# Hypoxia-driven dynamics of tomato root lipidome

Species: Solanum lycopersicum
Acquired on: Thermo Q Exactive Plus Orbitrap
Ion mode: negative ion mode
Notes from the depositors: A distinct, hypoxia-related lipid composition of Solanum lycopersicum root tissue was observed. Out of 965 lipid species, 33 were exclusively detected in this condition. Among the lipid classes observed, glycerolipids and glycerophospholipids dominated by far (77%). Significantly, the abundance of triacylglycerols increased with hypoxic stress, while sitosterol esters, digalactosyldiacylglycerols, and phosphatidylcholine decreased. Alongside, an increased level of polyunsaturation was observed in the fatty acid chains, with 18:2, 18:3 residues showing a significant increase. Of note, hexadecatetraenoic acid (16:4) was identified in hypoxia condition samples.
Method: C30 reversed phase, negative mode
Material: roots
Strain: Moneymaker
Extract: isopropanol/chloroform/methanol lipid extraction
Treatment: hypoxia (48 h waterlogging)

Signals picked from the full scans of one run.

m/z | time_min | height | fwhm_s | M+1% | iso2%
293.8699 | 3.34 | 1.1e5 | 24 | 27 | 41
163.8964 | 3.34 | 1.1e5 | 93 | - | -
251.0408 | 3.34 | 7.2e4 | 3 | - | -
100.9245 | 3.35 | 4.1e5 | 5 | - | -
181.8886 | 3.35 | 6.6e4 | 5 | - | -
115.9604 | 3.36 | 8.5e4 | 11 | - | -
466.2939 | 3.37 | 3.0e5 | 26 | 26 | -
146.9223 | 3.37 | 1.6e5 | 13 | - | -
115.9151 | 3.37 | 1.0e5 | 13 | - | -
144.9166 | 3.37 | 9.7e4 | 22 | - | -
144.9783 | 3.40 | 8.2e4 | 7 | - | -
113.0230 | 3.40 | 7.2e4 | 7 | - | -
100.9245 | 3.43 | 3.7e5 | 4 | - | -
101.9400 | 3.45 | 2.4e5 | 27 | - | -
144.9279 | 3.45 | 8.3e4 | 11 | - | -
128.9273 | 3.45 | 6.1e4 | 58 | - | -
119.9237 | 3.49 | 6.4e4 | 4 | - | -
118.9249 | 3.50 | 4.7e5 | 6 | - | -
115.9607 | 3.51 | 6.6e4 | 6 | - | -
144.9800 | 3.51 | 6.4e4 | 6 | - | -
100.9245 | 3.54 | 4.1e5 | 8 | - | -
117.9177 | 3.54 | 4.0e5 | 13 | - | -
131.9144 | 3.54 | 3.7e5 | 14 | - | -
114.9327 | 3.54 | 3.3e5 | 35 | - | -
101.9227 | 3.54 | 1.1e5 | 62 | - | -
144.9169 | 3.54 | 9.8e4 | 16 | - | -
115.9594 | 3.54 | 9.7e4 | 11 | - | -
115.9153 | 3.54 | 7.4e4 | 5 | - | -
113.0229 | 3.58 | 8.7e4 | 4 | - | -
146.9223 | 3.59 | 1.2e5 | 5 | - | -
144.9283 | 3.61 | 9.4e4 | 10 | - | -
117.9238 | 3.64 | 1.2e5 | 24 | 4 | -
144.8657 | 3.64 | 8.6e4 | 17 | - | -
117.9177 | 3.65 | 3.6e5 | 8 | - | -
115.9151 | 3.65 | 8.0e4 | 8 | - | -
115.9157 | 3.65 | 7.5e4 | 11 | - | -
151.9878 | 3.65 | 6.7e4 | 47 | - | -
144.9174 | 3.67 | 7.6e4 | 5 | - | -
144.9163 | 3.69 | 9.1e4 | 13 | - | -
115.8788 | 3.69 | 9.0e4 | 7 | - | -
144.9278 | 3.69 | 7.5e4 | 5 | - | -
112.9450 | 3.69 | 5.9e4 | 14 | - | -
100.9245 | 3.72 | 3.9e5 | 3 | - | -
115.9603 | 3.72 | 8.6e4 | 7 | - | -
144.9796 | 3.72 | 8.0e4 | 13 | - | -
664.4198 | 3.74 | 1.4e5 | 14 | 37 | -
144.9281 | 3.74 | 6.8e4 | 6 | - | -
115.9150 | 3.75 | 8.4e4 | 5 | - | -
113.0228 | 3.77 | 8.0e4 | 3 | - | -
117.9177 | 3.79 | 3.6e5 | 2 | - | -
422.1404 | 3.79 | 1.3e5 | 22 | - | -
144.9164 | 3.83 | 8.5e4 | 14 | - | -
117.9238 | 3.85 | 1.1e5 | 7 | - | -
272.2313 | 3.85 | 7.8e4 | 14 | - | -
115.9151 | 3.86 | 7.4e4 | 6 | - | -
271.2280 | 3.87 | 4.6e5 | 12 | - | -
133.9223 | 3.88 | 4.5e5 | 5 | - | -
113.0230 | 3.88 | 8.5e4 | 4 | - | -
144.9782 | 3.88 | 8.0e4 | 17 | - | -
116.9238 | 3.88 | 6.0e4 | 19 | - | -
144.9279 | 3.89 | 8.2e4 | 13 | - | -
112.9808 | 3.89 | 5.8e4 | 3 | - | -
146.9223 | 3.91 | 1.5e5 | 17 | 15 | -
115.9153 | 3.91 | 8.4e4 | 8 | - | -
100.9245 | 3.92 | 3.6e5 | 8 | - | -
117.9239 | 3.92 | 1.1e5 | 4 | - | -
133.9223 | 3.94 | 4.6e5 | 3 | - | -
100.9245 | 3.96 | 3.5e5 | 2 | - | -
213.9181 | 3.97 | 1.2e5 | 56 | - | -
144.9280 | 3.97 | 8.1e4 | 13 | - | -
133.9223 | 3.98 | 4.5e5 | 3 | - | -
117.9177 | 3.98 | 3.7e5 | 15 | - | -
101.9400 | 3.98 | 2.1e5 | 15 | - | -
115.9152 | 3.98 | 8.7e4 | 14 | - | -
100.9245 | 3.99 | 4.0e5 | 4 | - | -
737.3971 | 4.02 | 1.2e5 | 13 | 31 | -
133.9223 | 4.05 | 4.4e5 | 4 | - | -
100.9245 | 4.06 | 3.5e5 | 7 | - | -
144.9166 | 4.06 | 9.3e4 | 21 | - | -
131.9144 | 4.07 | 3.3e5 | 26 | - | -
115.8780 | 4.08 | 6.8e4 | 5 | - | -
144.8645 | 4.08 | 6.2e4 | 5 | - | -
144.9282 | 4.09 | 8.8e4 | 8 | - | -
117.9177 | 4.10 | 4.0e5 | 5 | - | -
372.1246 | 4.10 | 2.2e5 | 10 | 22 | -
117.9239 | 4.10 | 1.3e5 | 14 | - | -
144.9787 | 4.10 | 8.5e4 | 15 | 11 | -
115.9153 | 4.10 | 7.3e4 | 8 | - | -
193.9307 | 4.10 | 6.5e4 | 17 | - | -
327.1270 | 4.13 | 9.2e4 | 10 | - | -
133.9223 | 4.13 | 4.8e5 | 7 | - | -
144.9281 | 4.17 | 7.1e4 | 8 | - | -
117.9177 | 4.19 | 3.4e5 | 4 | - | -
144.8644 | 4.19 | 6.8e4 | 7 | - | -
115.8780 | 4.19 | 6.3e4 | 7 | - | -
115.9152 | 4.20 | 9.2e4 | 9 | - | -
144.9169 | 4.20 | 8.9e4 | 20 | - | -
115.9597 | 4.20 | 8.9e4 | 10 | - | -
131.9144 | 4.20 | 3.4e5 | 10 | - | -
112.9803 | 4.21 | 5.5e4 | 7 | - | -
156.9800 | 4.22 | 2.0e5 | 5 | - | -
117.9177 | 4.23 | 4.0e5 | 8 | - | -
114.9327 | 4.23 | 3.7e5 | 31 | - | -
100.9245 | 4.23 | 3.7e5 | 6 | - | -
144.9165 | 4.24 | 9.7e4 | 20 | - | -
133.9223 | 4.25 | 4.6e5 | 6 | - | -
115.8790 | 4.25 | 8.9e4 | 12 | - | -
144.9175 | 4.27 | 7.7e4 | 8 | - | -
144.8658 | 4.28 | 8.0e4 | 12 | - | -
115.9154 | 4.28 | 7.6e4 | 10 | - | -
117.9238 | 4.32 | 1.2e5 | 23 | - | -
144.9282 | 4.32 | 8.8e4 | 13 | - | -
148.9379 | 4.32 | 6.8e4 | 28 | - | -
568.3621 | 4.33 | 9.8e4 | 13 | - | -
117.9177 | 4.35 | 3.1e5 | 3 | - | -
115.9152 | 4.35 | 8.2e4 | 12 | - | -
131.9144 | 4.36 | 3.2e5 | 3 | - | -
133.9223 | 4.39 | 4.7e5 | 6 | - | -
100.9245 | 4.39 | 3.6e5 | 10 | - | -
147.9200 | 4.39 | 1.5e5 | 110 | - | -
115.9151 | 4.39 | 8.5e4 | 4 | - | -
115.9606 | 4.39 | 8.2e4 | 12 | - | -
398.1403 | 4.39 | 7.0e4 | 21 | - | -
159.0652 | 4.39 | 6.0e4 | 51 | - | -
114.9327 | 4.42 | 3.2e5 | 20 | - | -
146.9223 | 4.45 | 1.6e5 | 13 | 13 | -
279.0722 | 4.45 | 1.2e5 | 3 | - | -
371.8858 | 4.45 | 7.5e4 | 50 | 27 | -
193.9307 | 4.45 | 6.6e4 | 40 | - | -
244.8486 | 4.47 | 8.9e4 | 106 | - | -
418.8762 | 4.49 | 9.1e4 | 98 | - | -
144.8669 | 4.49 | 8.5e4 | 13 | - | -
144.9280 | 4.49 | 8.1e4 | 13 | - | -
100.9245 | 4.50 | 3.4e5 | 6 | - | -
480.3097 | 4.50 | 1.0e5 | 12 | 29 | -
144.9165 | 4.50 | 8.6e4 | 14 | - | -
335.9123 | 4.53 | 5.6e4 | 37 | - | -
285.2436 | 4.54 | 6.8e4 | 13 | - | -
133.9223 | 4.56 | 4.8e5 | 9 | - | -
100.9245 | 4.56 | 3.4e5 | 4 | - | -
101.9400 | 4.56 | 2.1e5 | 8 | - | -
144.9164 | 4.56 | 9.3e4 | 18 | - | -
112.9801 | 4.56 | 6.0e4 | 12 | - | -
115.9159 | 4.57 | 7.6e4 | 8 | - | -
116.9237 | 4.57 | 6.0e4 | 13 | - | -
115.8785 | 4.59 | 9.2e4 | 6 | - | -
144.8653 | 4.59 | 8.6e4 | 11 | - | -
144.9281 | 4.60 | 8.9e4 | 13 | - | -
112.9880 | 4.60 | 6.7e4 | 13 | - | -
112.9810 | 4.63 | 5.9e4 | 6 | - | -
113.0228 | 4.64 | 8.6e4 | 9 | - | -
117.9177 | 4.64 | 4.2e5 | 10 | - | -
101.9323 | 4.64 | 3.4e5 | 153 | - | -
156.9800 | 4.64 | 3.4e5 | 18 | - | -
114.9327 | 4.64 | 3.3e5 | 7 | - | -
101.9400 | 4.64 | 2.2e5 | 29 | - | -
102.9305 | 4.64 | 1.0e5 | 9 | - | -
115.9592 | 4.64 | 9.8e4 | 4 | 13 | -
115.9151 | 4.64 | 8.8e4 | 23 | - | -
117.9239 | 4.65 | 1.2e5 | 6 | - | -
113.0238 | 4.67 | 5.5e4 | 3 | - | -
112.9451 | 4.68 | 7.6e4 | 6 | - | -
112.9802 | 4.68 | 7.2e4 | 12 | - | -
115.9589 | 4.71 | 6.9e4 | 4 | - | -
117.9238 | 4.73 | 1.0e5 | 4 | - | -
100.9245 | 4.75 | 3.5e5 | 4 | 10 | -
779.4073 | 4.75 | 8.7e4 | 11 | - | -
117.9177 | 4.76 | 3.7e5 | 4 | - | -
114.9327 | 4.76 | 3.4e5 | 7 | - | -
144.9167 | 4.76 | 9.4e4 | 17 | - | -
144.9174 | 4.78 | 7.2e4 | 4 | - | -
117.9238 | 4.79 | 1.1e5 | 5 | - | -
113.0229 | 4.79 | 9.9e4 | 6 | - | -
144.9282 | 4.80 | 9.0e4 | 20 | - | -
117.9177 | 4.83 | 4.2e5 | 8 | - | -
101.9227 | 4.83 | 1.2e5 | 95 | - | -
115.8789 | 4.83 | 9.3e4 | 6 | - | -
144.8657 | 4.83 | 8.2e4 | 6 | - | -
113.0241 | 4.84 | 5.8e4 | 4 | - | -
113.9875 | 4.85 | 3.2e5 | 32 | - | -
144.9160 | 4.85 | 8.3e4 | 4 | - | -
158.9675 | 4.85 | 6.5e4 | 8 | - | -
112.9799 | 4.86 | 8.8e4 | 12 | - | -
112.9446 | 4.87 | 7.7e4 | 13 | - | -
349.2419 | 4.88 | 9.4e4 | 10 | - | -
115.9151 | 4.88 | 8.9e4 | 13 | - | -
113.0226 | 4.90 | 1.2e5 | 5 | - | -
159.0382 | 4.90 | 5.5e4 | 7 | - | -
160.9782 | 4.91 | 1.1e5 | 36 | - | -
115.9155 | 4.92 | 6.7e4 | 4 | - | -
379.1583 | 4.94 | 2.0e5 | 13 | - | -
158.9678 | 4.94 | 6.4e4 | 5 | - | -
158.9093 | 4.94 | 5.9e4 | 13 | - | -
424.1561 | 4.95 | 4.8e5 | 21 | 28 | 5
226.9781 | 4.95 | 4.3e5 | 36 | - | -
114.9327 | 4.95 | 3.1e5 | 10 | - | -
130.9277 | 4.95 | 2.4e5 | 74 | - | -
144.9280 | 4.95 | 8.5e4 | 14 | - | -
128.9273 | 4.95 | 7.3e4 | 47 | - | -
114.9885 | 4.95 | 7.0e4 | 40 | - | -
158.9813 | 4.95 | 6.8e4 | 14 | - | -
158.9897 | 4.96 | 7.3e4 | 27 | - | -
100.9245 | 5.00 | 3.4e5 | 10 | - | -
115.9150 | 5.03 | 9.9e4 | 10 | - | -
144.9164 | 5.03 | 9.0e4 | 13 | - | -
313.2386 | 5.03 | 6.9e4 | 11 | 22 | -
112.9808 | 5.03 | 5.9e4 | 3 | - | -
117.9177 | 5.03 | 3.8e5 | 11 | - | -
148.9379 | 5.03 | 7.3e4 | 43 | - | -
386.1404 | 5.06 | 1.4e5 | 10 | 23 | -
115.9595 | 5.06 | 9.7e4 | 3 | 11 | -
144.9281 | 5.06 | 9.2e4 | 14 | - | -
144.9784 | 5.06 | 8.5e4 | 3 | 12 | -
116.9236 | 5.07 | 6.5e4 | 10 | - | -
341.1425 | 5.09 | 5.8e4 | 8 | - | -
113.0229 | 5.10 | 9.6e4 | 6 | - | -
117.9177 | 5.11 | 3.9e5 | 2 | - | -
130.9277 | 5.11 | 2.5e5 | 15 | - | -
117.9239 | 5.13 | 1.3e5 | 24 | - | -
102.9305 | 5.16 | 9.3e4 | 42 | - | -
114.9327 | 5.17 | 3.4e5 | 15 | - | -
112.9883 | 5.17 | 7.6e4 | 13 | - | -
265.1445 | 5.19 | 3.5e5 | 9 | 14 | -
131.9144 | 5.19 | 3.5e5 | 61 | - | -
115.9154 | 5.19 | 1.0e5 | 16 | - | -
615.3150 | 5.19 | 9.8e4 | 7 | 34 | -
144.9161 | 5.19 | 9.1e4 | 7 | - | -
112.9802 | 5.19 | 8.4e4 | 12 | - | -
112.9809 | 5.19 | 8.0e4 | 4 | - | -
158.9678 | 5.19 | 5.9e4 | 12 | - | -
117.9177 | 5.21 | 4.1e5 | 6 | - | -
115.9151 | 5.21 | 1.0e5 | 8 | - | -
661.3054 | 5.21 | 6.5e4 | 8 | 42 | -
193.9307 | 5.21 | 6.0e4 | 17 | - | -
144.9165 | 5.26 | 7.4e4 | 6 | - | -
113.0226 | 5.26 | 7.2e4 | 4 | - | -
118.9314 | 5.26 | 7.3e4 | 91 | - | -
116.9236 | 5.28 | 5.7e4 | 7 | - | -
146.9223 | 5.29 | 1.2e5 | 6 | - | -
213.9181 | 5.29 | 9.3e4 | 43 | - | -
112.9881 | 5.29 | 6.0e4 | 24 | - | -
133.9223 | 5.30 | 4.6e5 | 5 | - | -
117.9177 | 5.31 | 3.9e5 | 11 | - | -
130.9277 | 5.31 | 1.9e5 | 5 | - | -
115.8788 | 5.31 | 9.2e4 | 10 | - | -
144.8657 | 5.31 | 8.9e4 | 17 | - | -
144.9283 | 5.31 | 8.8e4 | 11 | - | -
335.9123 | 5.31 | 6.5e4 | 43 | - | -
115.9151 | 5.33 | 7.4e4 | 9 | - | -
193.9307 | 5.36 | 6.2e4 | 16 | - | -
133.9223 | 5.37 | 4.4e5 | 5 | - | -
100.9245 | 5.37 | 3.2e5 | 7 | - | -
101.9400 | 5.37 | 1.9e5 | 49 | - | -
113.0230 | 5.38 | 9.3e4 | 3 | - | -
144.9163 | 5.38 | 9.0e4 | 20 | - | -
112.9801 | 5.38 | 6.3e4 | 14 | - | -
228.8534 | 5.38 | 6.0e4 | 5 | - | -
144.9800 | 5.39 | 6.3e4 | 4 | - | -
244.8485 | 5.40 | 8.1e4 | 45 | - | -
117.9177 | 5.46 | 3.2e5 | 3 | - | -
117.9238 | 5.46 | 1.2e5 | 15 | - | -
134.8937 | 5.47 | 3.3e5 | 2 | - | -
133.9223 | 5.48 | 4.8e5 | 5 | - | -
114.9327 | 5.48 | 3.5e5 | 24 | - | -
100.9245 | 5.48 | 3.4e5 | 4 | - | -
257.9085 | 5.48 | 2.8e5 | 54 | - | -
144.9175 | 5.48 | 8.0e4 | 14 | - | -
116.9237 | 5.48 | 5.6e4 | 9 | - | -
144.8671 | 5.49 | 5.6e4 | 5 | - | -
115.9150 | 5.53 | 8.4e4 | 7 | - | -
100.9245 | 5.55 | 3.1e5 | 2 | - | -
147.9200 | 5.55 | 1.4e5 | 83 | - | -
115.9151 | 5.55 | 7.8e4 | 5 | - | -
115.9608 | 5.55 | 6.2e4 | 3 | - | -
144.9802 | 5.55 | 5.5e4 | 7 | - | -
144.9163 | 5.58 | 7.9e4 | 10 | - | -
133.9223 | 5.59 | 4.5e5 | 3 | - | -
113.0230 | 5.59 | 9.4e4 | 4 | - | -
115.9593 | 5.59 | 8.4e4 | 6 | - | -
144.9780 | 5.59 | 7.6e4 | 6 | - | -
117.9177 | 5.60 | 4.1e5 | 6 | - | -
115.9151 | 5.60 | 8.4e4 | 7 | - | -
133.9223 | 5.62 | 4.4e5 | 2 | - | -
100.9245 | 5.62 | 3.6e5 | 5 | - | -
144.9282 | 5.62 | 9.2e4 | 26 | - | -
112.9883 | 5.62 | 7.1e4 | 16 | - | -
148.9379 | 5.62 | 6.3e4 | 14 | - | -
128.9273 | 5.63 | 5.5e4 | 33 | - | -
144.8671 | 5.64 | 6.0e4 | 5 | - | -
115.8797 | 5.65 | 6.5e4 | 5 | - | -
131.9144 | 5.66 | 3.2e5 | 32 | - | -
133.9223 | 5.66 | 4.7e5 | 3 | - | -
113.0232 | 5.67 | 9.7e4 | 4 | - | -
117.9177 | 5.69 | 3.6e5 | 5 | - | -
115.9596 | 5.69 | 8.8e4 | 18 | 16 | -
115.9153 | 5.69 | 8.0e4 | 10 | - | -
112.9801 | 5.69 | 6.3e4 | 12 | - | -
117.9238 | 5.70 | 1.2e5 | 28 | - | -
115.8784 | 5.72 | 9.2e4 | 5 | - | -
118.9314 | 5.73 | 6.3e4 | 14 | - | -
144.9786 | 5.75 | 8.2e4 | 14 | - | -
418.8763 | 5.75 | 7.5e4 | 44 | - | -
117.9177 | 5.76 | 3.6e5 | 4 | - | -
115.8798 | 5.78 | 7.3e4 | 3 | - | -
100.9245 | 5.79 | 3.2e5 | 2 | - | -
130.9277 | 5.81 | 2.0e5 | 5 | - | -
115.9151 | 5.82 | 7.8e4 | 12 | - | -
293.8698 | 5.82 | 6.7e4 | 43 | - | -
144.9175 | 5.83 | 8.2e4 | 10 | - | -
299.2593 | 5.83 | 7.3e4 | 7 | - | -
100.9245 | 5.83 | 3.2e5 | 8 | - | -
115.9605 | 5.83 | 6.3e4 | 4 | - | -
133.9223 | 5.85 | 4.8e5 | 12 | - | -
112.9801 | 5.85 | 7.1e4 | 8 | - | -
128.9272 | 5.85 | 5.9e4 | 17 | - | -
115.9151 | 5.87 | 7.0e4 | 7 | - | -
113.0230 | 5.88 | 9.6e4 | 10 | - | -
112.9894 | 5.89 | 7.1e4 | 2 | - | -
144.9164 | 5.89 | 6.5e4 | 8 | - | -
144.9291 | 5.89 | 6.4e4 | 5 | - | -
112.9461 | 5.92 | 8.4e4 | 4 | - | -
158.9673 | 5.93 | 7.7e4 | 9 | - | -
112.9801 | 5.94 | 9.3e4 | 7 | - | -
113.9875 | 5.97 | 3.4e5 | 24 | - | -
134.9206 | 5.99 | 1.2e5 | 26 | - | -
113.0225 | 5.99 | 1.2e5 | 4 | - | -
101.9323 | 6.01 | 3.3e5 | 32 | - | -
130.9277 | 6.01 | 2.2e5 | 19 | - | -
144.8655 | 6.01 | 7.0e4 | 13 | - | -
115.9606 | 6.01 | 6.8e4 | 8 | - | -
144.9282 | 6.01 | 6.5e4 | 5 | - | -
144.9799 | 6.01 | 5.5e4 | 8 | - | -
112.9451 | 6.02 | 1.1e5 | 2 | - | -
115.8786 | 6.02 | 8.3e4 | 10 | - | -
115.9150 | 6.02 | 7.4e4 | 9 | - | -
501.3141 | 6.04 | 6.7e4 | 14 | - | -
112.9461 | 6.05 | 9.8e4 | 2 | - | -
115.8797 | 6.05 | 7.1e4 | 2 | - | -
144.9284 | 6.05 | 6.2e4 | 13 | - | -
133.9223 | 6.06 | 4.6e5 | 7 | - | -
117.9238 | 6.06 | 1.2e5 | 8 | - | -
144.9163 | 6.06 | 6.8e4 | 13 | - | -
144.9278 | 6.07 | 5.7e4 | 4 | - | -
145.0859 | 6.08 | 5.8e4 | 71 | - | -
117.9177 | 6.10 | 3.5e5 | 3 | - | -
146.9223 | 6.10 | 1.5e5 | 26 | - | -
485.3486 | 6.10 | 7.7e4 | 8 | - | -
384.1610 | 6.10 | 6.7e4 | 20 | 28 | -
158.9687 | 6.13 | 8.6e4 | 15 | - | -
159.0404 | 6.13 | 6.8e4 | 8 | - | -
514.1330 | 6.15 | 1.8e5 | 19 | 46 | -
248.9602 | 6.15 | 1.2e5 | 9 | - | -
112.9883 | 6.15 | 1.1e5 | 36 | - | -
158.9813 | 6.15 | 8.6e4 | 21 | - | -
255.2329 | 6.15 | 6.5e4 | 10 | - | -
398.1613 | 6.15 | 6.2e4 | 11 | 27 | -
117.9177 | 6.15 | 2.9e5 | 3 | - | -
158.9092 | 6.15 | 7.0e4 | 11 | - | -
158.9799 | 6.15 | 5.9e4 | 12 | - | -
112.9802 | 6.16 | 1.2e5 | 9 | - | -
158.9677 | 6.16 | 8.3e4 | 18 | - | -
144.9151 | 6.16 | 5.7e4 | 2 | - | -
158.9897 | 6.17 | 7.9e4 | 48 | - | -
301.2386 | 6.17 | 5.8e4 | 7 | - | -
148.9379 | 6.17 | 5.6e4 | 13 | - | -
130.9277 | 6.17 | 1.7e5 | 3 | - | -
113.0228 | 6.17 | 1.4e5 | 8 | - | -
112.9874 | 6.17 | 1.1e5 | 12 | - | -
159.0387 | 6.17 | 6.6e4 | 8 | - | -
112.9460 | 6.18 | 1.1e5 | 3 | - | -
112.9801 | 6.21 | 1.1e5 | 5 | - | -
115.9151 | 6.21 | 6.6e4 | 5 | - | -
117.9177 | 6.23 | 2.9e5 | 4 | - | -
115.9153 | 6.24 | 5.8e4 | 2 | - | -
113.0239 | 6.25 | 7.0e4 | 5 | - | -
117.9177 | 6.26 | 3.5e5 | 9 | - | -
117.9238 | 6.26 | 1.1e5 | 38 | - | -
115.9149 | 6.26 | 6.5e4 | 4 | - | -
148.9379 | 6.27 | 5.7e4 | 6 | - | -
115.9593 | 6.32 | 7.4e4 | 13 | - | -
144.9782 | 6.32 | 6.9e4 | 13 | - | -
113.0230 | 6.33 | 1.1e5 | 3 | - | -
144.9280 | 6.34 | 7.7e4 | 14 | - | -
133.9223 | 6.34 | 4.8e5 | 16 | - | -
100.9245 | 6.34 | 2.9e5 | 7 | - | -
112.9457 | 6.34 | 9.2e4 | 3 | - | -
115.9149 | 6.34 | 6.6e4 | 2 | - | -
144.9164 | 6.36 | 7.2e4 | 13 | - | -
115.9148 | 6.37 | 7.0e4 | 4 | - | -
158.9818 | 6.38 | 6.0e4 | 2 | - | -
113.9875 | 6.40 | 3.0e5 | 4 | - | -
596.3936 | 6.40 | 7.9e4 | 8 | - | -
144.9168 | 6.40 | 7.3e4 | 14 | - | -
117.9177 | 6.43 | 3.8e5 | 4 | - | -
381.1739 | 6.44 | 2.7e5 | 17 | 24 | -
540.1488 | 6.44 | 1.0e5 | 7 | - | -
115.8788 | 6.45 | 8.3e4 | 7 | - | -
144.9279 | 6.45 | 6.5e4 | 12 | - | -
856.5344 | 6.45 | 6.3e4 | 26 | - | -
101.9323 | 6.47 | 3.4e5 | 21 | - | -
